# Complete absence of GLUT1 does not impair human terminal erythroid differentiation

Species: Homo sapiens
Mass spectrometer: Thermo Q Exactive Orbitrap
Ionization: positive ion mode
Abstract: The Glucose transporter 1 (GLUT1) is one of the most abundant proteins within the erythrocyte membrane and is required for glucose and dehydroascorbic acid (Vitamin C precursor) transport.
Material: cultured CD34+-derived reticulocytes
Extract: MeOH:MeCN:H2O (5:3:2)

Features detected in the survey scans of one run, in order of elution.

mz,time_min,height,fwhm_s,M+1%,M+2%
780.0648,1.71,2.0e5,1,-,-
380.2558,1.71,1.7e5,5,20,-
612.7663,1.71,1.3e5,1,-,-
140.0706,1.71,1.1e5,2,-,-
151.0242,1.71,4.3e4,3,-,-
100.0127,1.71,3.4e4,16,-,-
464.2060,1.71,3.1e4,2,-,-
112.0761,1.71,2.5e4,3,-,-
138.9954,1.71,2.4e4,4,-,-
182.0815,1.71,2.3e4,3,-,-
90.0086,1.71,2.0e4,7,-,-
118.0655,1.71,1.5e5,2,-,-
144.0808,1.71,1.4e5,2,-,-
97.0654,1.71,1.3e5,2,-,-
143.1067,1.71,7.3e4,2,-,-
705.1390,1.71,6.5e4,2,-,-
170.0600,1.71,6.1e4,2,-,-
143.0721,1.71,4.0e4,2,-,-
687.8512,1.72,1.4e5,1,-,-
185.1177,1.72,1.3e5,2,-,-
85.0656,1.72,1.2e5,3,-,-
245.1860,1.72,4.8e4,2,-,-
168.0656,1.72,4.6e4,3,-,-
478.1851,1.72,3.7e4,2,-,-
100.0117,1.72,2.3e4,11,-,-
101.5093,1.72,2.3e4,7,-,-
138.0550,1.73,2.5e5,2,-,-
245.1360,1.73,2.0e5,2,-,-
159.0837,1.73,1.9e5,4,-,-
223.1540,1.73,1.3e5,1,-,-
253.1644,1.73,9.2e4,2,-,-
144.0655,1.73,7.7e4,12,-,-
199.0753,1.73,6.6e4,69,-,-
156.1020,1.73,4.9e4,4,-,-
171.1009,1.73,4.3e4,6,-,-
197.1285,1.73,3.3e4,2,-,-
181.0863,1.73,2.9e4,5,-,-
166.0500,1.73,2.5e5,2,-,-
608.3851,1.73,1.3e5,2,-,-
480.2009,1.73,9.4e4,2,-,-
91.0397,1.73,8.5e4,3,-,-
721.2394,1.74,2.0e5,2,-,-
721.3362,1.74,1.7e5,1,-,-
631.2535,1.74,1.7e5,1,-,-
688.5476,1.74,1.7e5,1,-,-
631.1698,1.74,1.7e5,1,-,-
340.2093,1.74,1.6e5,1,-,-
631.1273,1.74,1.4e5,1,-,-
318.1962,1.74,1.4e5,1,-,-
721.1450,1.74,1.3e5,2,-,-
326.7092,1.74,8.3e4,1,-,-
688.7274,1.74,7.3e4,2,-,-
760.2009,1.75,2.6e5,1,-,-
230.0959,1.75,2.0e5,2,-,-
721.3828,1.75,1.5e5,2,-,-
721.2876,1.75,1.5e5,2,-,-
370.7356,1.75,1.4e5,1,-,-
308.1716,1.75,1.4e5,2,-,-
348.7223,1.75,1.3e5,2,-,-
379.2488,1.75,1.3e5,1,-,-
721.0969,1.75,1.2e5,2,68,-
450.2055,1.75,1.1e5,2,-,-
436.2113,1.75,1.0e5,2,-,-
384.2353,1.75,9.4e4,1,-,-
757.4030,1.75,9.3e4,2,-,-
117.0914,1.75,9.1e4,2,-,-
357.2355,1.75,8.4e4,2,-,-
73.5327,1.75,7.7e4,11,-,-
721.4778,1.75,5.1e4,2,-,-
189.1486,1.75,3.7e4,2,-,-
135.1017,1.75,2.7e4,3,-,-
149.0234,1.75,2.7e5,64,-,-
183.1017,1.75,2.0e5,4,-,-
213.1095,1.75,1.8e5,2,-,-
210.1100,1.75,1.5e5,1,-,-
170.1176,1.75,1.4e5,1,-,-
171.1380,1.75,1.2e5,2,-,-
223.0940,1.75,1.1e5,2,-,-
855.6005,1.75,8.8e4,2,-,-
198.0761,1.75,6.8e4,4,-,-
142.1227,1.75,4.3e4,2,-,-
135.0805,1.75,4.3e4,13,-,-
374.1709,1.76,1.8e5,2,-,-
363.2374,1.76,1.7e5,3,-,-
229.1436,1.76,1.3e5,2,-,-
118.0322,1.76,9.3e4,5,-,-
180.0655,1.76,8.8e4,2,-,-
855.4755,1.76,8.2e4,2,-,-
841.2780,1.76,7.9e4,2,-,-
274.2011,1.76,7.7e4,2,-,-
855.2244,1.76,7.1e4,2,-,-
459.2564,1.76,5.0e4,2,-,-
239.1753,1.76,3.8e4,3,-,-
99.0446,1.76,2.3e4,8,-,-
169.1223,1.77,1.7e5,3,-,-
83.0863,1.77,1.5e5,3,-,-
259.1515,1.77,1.2e5,2,-,-
102.0919,1.77,7.8e4,4,-,-
95.0498,1.77,5.4e4,2,-,-
243.1215,1.77,5.2e4,4,-,-
855.8510,1.77,3.9e4,3,-,-
185.0809,1.77,2.6e4,2,-,-
265.1045,1.77,2.0e4,5,-,-
123.1171,1.77,2.3e5,3,-,-
213.1417,1.77,1.9e5,2,-,-
90.5265,1.77,1.8e5,31,-,-
281.1744,1.77,1.7e5,1,-,-
229.2274,1.77,1.4e5,1,-,-
286.2009,1.77,1.1e5,1,-,-
154.0862,1.77,9.7e4,3,-,-
355.0625,1.77,9.2e4,2,-,-
110.5222,1.77,6.8e4,5,-,-
285.1307,1.77,6.4e4,2,-,-
291.1951,1.77,6.4e4,2,-,-
137.0808,1.77,5.8e4,1,-,-
209.0782,1.77,4.7e4,3,-,-
125.0599,1.77,4.5e4,9,-,-
231.1047,1.77,4.1e4,3,-,-
209.1149,1.77,3.8e4,3,-,-
325.1619,1.77,3.1e4,3,-,-
202.1257,1.77,2.7e4,2,-,-
84.0451,1.77,2.3e4,4,-,-
195.1010,1.77,2.2e4,6,-,-
99.5316,1.77,2.1e4,4,-,-
149.9404,1.77,1.9e4,4,-,-
143.0702,1.77,1.7e4,3,-,-
124.0759,1.78,1.5e5,2,-,-
81.5214,1.78,1.4e5,11,-,-
345.2269,1.78,8.0e4,2,-,-
143.1067,1.78,7.2e4,6,-,-
169.0859,1.78,7.1e4,5,-,-
136.0757,1.78,5.5e4,2,-,-
255.1200,1.78,5.2e4,3,-,-
302.1021,1.78,3.7e4,2,-,-
167.0128,1.78,2.9e4,5,-,-
126.0915,1.78,2.8e4,2,-,-
86.0608,1.78,2.3e4,6,-,-
199.9879,1.78,2.2e4,3,-,-
150.1277,1.78,1.9e4,2,-,-
161.0961,1.79,1.9e5,2,-,-
217.1546,1.79,1.2e5,2,-,-
334.2372,1.79,6.1e4,1,-,-
257.1674,1.79,5.7e4,3,-,-
184.1332,1.79,4.5e4,2,-,-
277.1796,1.79,4.1e4,2,-,-
185.1536,1.79,3.1e4,12,-,-
257.1358,1.79,3.0e4,2,-,-
133.9270,1.79,2.8e4,6,-,-
159.9692,1.79,2.7e4,9,-,-
110.0091,1.79,2.4e4,4,-,-
114.9674,1.79,1.8e4,5,-,-
140.0818,1.79,2.7e5,3,-,-
194.1149,1.79,2.1e5,2,-,-
172.1331,1.79,2.0e5,2,-,-
179.0927,1.79,5.5e4,5,-,-
100.0637,1.79,5.2e4,2,-,-
469.1232,1.79,3.8e4,2,-,-
196.0603,1.79,3.5e4,2,-,-
357.1700,1.79,3.4e4,2,-,-
890.7072,1.79,3.1e4,2,-,-
230.1398,1.79,2.5e4,6,-,-
283.1151,1.79,1.7e4,2,-,-
155.0702,1.80,1.8e5,2,-,-
110.5221,1.80,9.1e4,2,-,-
584.2633,1.80,7.7e4,2,-,-
109.0652,1.80,6.6e4,10,-,-
207.1013,1.80,5.5e4,2,-,-
151.0754,1.80,4.7e4,4,-,-
116.1073,1.80,4.3e4,6,-,-
239.1261,1.80,3.9e4,9,-,-
313.1439,1.80,3.3e4,2,-,-
79.0220,1.80,2.3e4,4,-,-
223.1803,1.80,2.2e4,4,-,-
94.5474,1.80,2.2e4,3,-,-
182.0812,1.81,2.2e5,1,-,-
94.0457,1.81,1.9e5,7,-,-
102.0344,1.81,1.6e5,7,-,-
172.9563,1.81,1.4e5,11,-,-
98.0141,1.81,1.2e5,9,-,-
117.0913,1.81,8.3e4,2,-,-
267.1201,1.81,8.0e4,5,-,-
181.1222,1.81,6.0e4,11,-,-
88.0049,1.81,5.1e4,9,-,-
181.0836,1.81,4.9e4,2,-,-
88.5098,1.81,4.3e4,14,-,-
199.0966,1.81,4.2e4,5,-,-
239.0887,1.81,3.0e4,3,-,-
94.5461,1.81,3.0e4,4,-,-
119.0899,1.81,2.9e4,9,-,-
119.0139,1.81,2.6e4,9,-,-
133.9747,1.81,2.6e4,6,-,-
112.1125,1.81,2.6e4,5,-,-
91.0580,1.81,2.5e4,6,-,-
317.1932,1.81,2.4e4,2,-,-
83.5366,1.81,2.4e4,4,-,-
283.1518,1.81,2.3e4,8,-,-
89.0026,1.81,2.1e4,5,-,-
287.1465,1.81,1.6e4,2,-,-
81.0706,1.82,2.4e5,2,-,-
95.0861,1.82,1.6e5,6,-,-
171.1016,1.82,1.6e5,3,-,-
184.0580,1.82,1.1e5,11,-,-
271.1514,1.82,1.0e5,2,-,-
228.1383,1.82,9.3e4,2,-,-
112.5199,1.82,9.0e4,3,-,-
80.0503,1.82,8.5e4,16,-,-
301.1180,1.82,7.5e4,2,-,-
211.0938,1.82,6.9e4,3,-,-
193.1223,1.82,6.6e4,12,-,-
101.5092,1.82,6.5e4,8,-,-
295.1514,1.82,5.0e4,5,-,-
281.1358,1.82,4.5e4,5,-,-
99.0142,1.82,4.4e4,8,-,-
93.0705,1.82,3.7e4,9,-,-
255.0584,1.82,2.6e4,5,-,-
79.9974,1.82,2.6e4,9,-,-
140.9616,1.82,2.6e4,8,-,-
249.1095,1.82,2.5e4,6,-,-
101.0114,1.82,2.4e4,6,-,-
111.0444,1.82,2.4e4,5,-,-
122.0603,1.82,2.4e4,5,-,-
369.2248,1.82,2.4e4,4,-,-
120.0114,1.82,1.7e5,2,-,-
198.1488,1.82,1.3e5,2,-,-
116.9722,1.82,1.3e5,9,-,-
269.1358,1.82,1.0e5,2,-,-
255.1564,1.82,9.1e4,2,-,-
238.1413,1.82,8.0e4,2,-,-
253.1068,1.82,7.6e4,2,-,-
239.1070,1.82,7.6e4,2,-,-
100.0144,1.82,6.6e4,9,-,-
191.1067,1.82,6.5e4,2,-,-
441.2455,1.82,5.5e4,3,-,-
209.1165,1.82,5.4e4,3,-,-
123.0406,1.82,5.4e4,9,-,-
271.1171,1.82,4.6e4,2,-,-
173.0783,1.82,4.5e4,3,-,-
195.1018,1.82,4.4e4,2,-,-
215.1641,1.82,4.1e4,2,-,-
152.0165,1.82,4.0e4,2,-,-
108.5180,1.82,3.9e4,9,-,-
333.1442,1.82,3.4e4,2,-,-
165.9830,1.82,3.1e4,10,-,-
95.0445,1.82,2.9e4,6,-,-
445.1195,1.82,2.5e4,15,-,-
91.0549,1.82,1.9e4,4,-,-
264.2683,1.82,1.9e4,10,-,-
157.9885,1.82,1.8e4,3,-,-
117.9598,1.83,2.2e5,9,-,-
309.1669,1.83,1.6e5,3,13,-
133.9302,1.83,1.1e5,9,-,-
110.5221,1.83,8.9e4,5,-,-
109.0228,1.83,8.2e4,10,-,-
140.9512,1.83,6.8e4,9,-,-
78.9997,1.83,6.6e4,8,-,-
92.5041,1.83,4.8e4,6,-,-
145.9544,1.83,4.0e4,9,-,-
332.2427,1.83,4.0e4,2,-,-
199.1329,1.83,3.6e4,10,-,-
153.0546,1.83,3.3e4,4,-,-
233.1535,1.83,2.9e4,8,-,-
118.9676,1.83,2.8e4,9,-,-
96.5153,1.83,2.1e4,3,-,-
128.1071,1.83,1.9e4,4,-,-
131.0856,1.83,1.9e4,6,-,-
315.1335,1.84,2.6e5,4,20,-
251.1639,1.84,1.8e5,2,-,-
225.0427,1.84,1.2e5,1,-,-
143.9590,1.84,9.6e4,9,-,-
133.0136,1.84,7.6e4,2,-,-
202.2164,1.84,7.0e4,2,-,-
80.9486,1.84,6.9e4,11,-,-
140.9956,1.84,6.3e4,8,-,-
339.1411,1.84,5.7e4,2,-,-
291.1950,1.84,5.5e4,3,-,-
138.9953,1.84,5.2e4,8,-,-
100.9573,1.84,3.8e4,7,-,-
248.0587,1.84,3.2e4,2,-,-
160.9836,1.84,2.9e4,7,-,-
299.1476,1.84,2.8e4,4,-,-
181.9881,1.84,2.7e4,8,-,-
97.9693,1.84,2.1e4,4,-,-
111.0808,1.84,2.7e5,2,-,-
174.9567,1.84,2.3e5,8,-,-
73.0477,1.84,2.0e5,7,-,-
109.5220,1.84,2.0e5,9,-,-
192.0505,1.84,1.8e5,2,-,-
158.9860,1.84,1.8e5,8,-,-
174.0401,1.84,1.8e5,2,-,-
125.0963,1.84,1.7e5,6,-,-
182.9851,1.84,1.5e5,11,-,-
199.1691,1.84,1.4e5,2,-,-
193.0832,1.84,1.2e5,2,-,-
153.0910,1.84,1.2e5,8,-,-
112.9672,1.84,1.1e5,9,-,-
89.0090,1.84,1.1e5,7,-,-
186.9809,1.84,1.1e5,8,-,-
165.0911,1.84,9.7e4,4,-,-
168.0550,1.84,9.4e4,2,-,-
181.0143,1.84,9.3e4,7,-,-
98.9619,1.84,9.1e4,8,-,-
176.9527,1.84,8.7e4,8,-,-
345.2268,1.84,8.1e4,3,-,-
143.9809,1.84,7.1e4,7,-,-
242.1020,1.84,6.9e4,2,-,-
209.1535,1.84,6.9e4,11,-,-
169.0522,1.84,6.6e4,2,-,-
227.1641,1.84,6.6e4,7,-,-
169.0346,1.84,6.5e4,2,-,-
633.2551,1.84,6.2e4,2,-,-
211.0967,1.84,6.0e4,1,-,-
75.0269,1.84,6.0e4,2,-,-
186.1488,1.84,5.1e4,3,-,-
208.1306,1.84,4.8e4,3,-,-
178.9493,1.84,4.7e4,7,-,-
174.9534,1.84,4.6e4,11,-,-
138.9801,1.84,4.4e4,9,-,-
90.0091,1.84,4.4e4,5,-,-
195.9934,1.84,4.1e4,9,-,-
183.0099,1.84,4.1e4,7,-,-
162.0760,1.84,3.7e4,16,-,-
135.9256,1.84,3.6e4,9,-,-
91.0069,1.84,3.0e4,8,-,-
152.9949,1.84,2.9e4,9,-,-
142.9911,1.84,2.9e4,7,-,-
125.9644,1.84,2.8e4,7,-,-
70.9922,1.84,2.6e4,7,-,-
119.9573,1.84,2.5e4,8,-,-
219.1378,1.84,2.4e4,9,-,-
142.9836,1.84,2.3e4,6,-,-
137.9642,1.84,2.2e4,8,-,-
178.1226,1.84,2.2e4,6,-,-
92.0062,1.84,2.0e4,2,-,-
116.9623,1.84,2.0e4,5,-,-
123.0807,1.85,1.8e5,5,-,-
112.5199,1.85,1.0e5,2,-,-
240.0864,1.85,1.0e5,2,-,-
380.2790,1.85,8.5e4,3,-,-
331.1285,1.85,6.5e4,4,-,-
91.0093,1.85,5.6e4,7,-,-
139.0753,1.85,5.2e4,9,-,-
209.1168,1.85,5.0e4,4,-,-
112.5182,1.85,4.2e4,5,-,-
207.1379,1.85,4.1e4,12,-,-
165.0546,1.86,1.3e5,2,-,-
69.9945,1.86,7.0e4,8,-,-
123.0442,1.86,4.7e4,4,-,-
221.1173,1.86,4.4e4,4,-,-
184.0968,1.86,3.6e4,2,-,-
228.2321,1.86,2.7e4,11,-,-
137.0597,1.86,2.6e4,5,-,-
135.9274,1.86,2.4e4,5,-,-
145.1223,1.86,2.4e5,2,-,-
195.0988,1.86,2.3e5,2,-,-
331.2087,1.86,2.2e5,2,-,-
615.1790,1.86,2.0e5,2,36,-
118.0654,1.86,1.9e5,3,-,-
253.1407,1.86,1.8e5,2,-,-
146.0600,1.86,1.8e5,2,-,-
212.1643,1.86,1.7e5,2,-,-
142.0512,1.86,1.6e5,2,-,-
213.1484,1.86,1.5e5,2,-,-
67.0551,1.86,1.4e5,2,-,-
107.0707,1.86,1.4e5,2,-,-
166.0862,1.86,1.2e5,3,-,-
107.0860,1.86,1.2e5,8,-,-
247.0472,1.86,9.4e4,2,-,-
137.0961,1.86,8.0e4,10,-,-
245.0469,1.86,7.6e4,2,-,-
177.1273,1.86,7.3e4,3,-,-
217.1071,1.86,7.2e4,2,-,-
153.9933,1.86,6.5e4,8,-,-
313.2368,1.86,5.9e4,2,-,-
108.0232,1.86,4.6e4,8,-,-
239.0887,1.86,4.4e4,2,-,-
371.2402,1.86,4.3e4,2,-,-
230.1749,1.86,4.2e4,2,-,-
349.2580,1.86,3.7e4,2,-,-
142.1225,1.86,2.8e4,2,-,-
119.0858,1.86,2.5e4,12,-,-
92.0375,1.86,2.5e4,9,-,-
293.1352,1.86,2.1e4,6,-,-
518.3216,1.86,1.9e4,5,-,-
522.3550,1.87,2.3e5,4,31,-
367.2088,1.87,1.9e5,2,16,-
145.1042,1.87,1.4e5,6,-,-
496.3393,1.87,1.1e5,9,33,-
180.0654,1.87,1.0e5,2,-,-
227.1276,1.87,9.2e4,2,-,-
89.0604,1.87,9.2e4,2,-,-
267.1569,1.87,8.9e4,6,-,-
141.0910,1.87,8.5e4,12,-,-
239.1630,1.87,6.4e4,8,-,-
265.1409,1.87,4.9e4,9,-,-
223.1329,1.87,4.8e4,9,-,-
544.3376,1.87,4.4e4,5,-,-
307.1513,1.87,4.4e4,3,-,-
330.2273,1.87,3.9e4,8,-,-
167.1430,1.87,3.7e4,13,-,-
128.9631,1.87,3.1e4,8,-,-
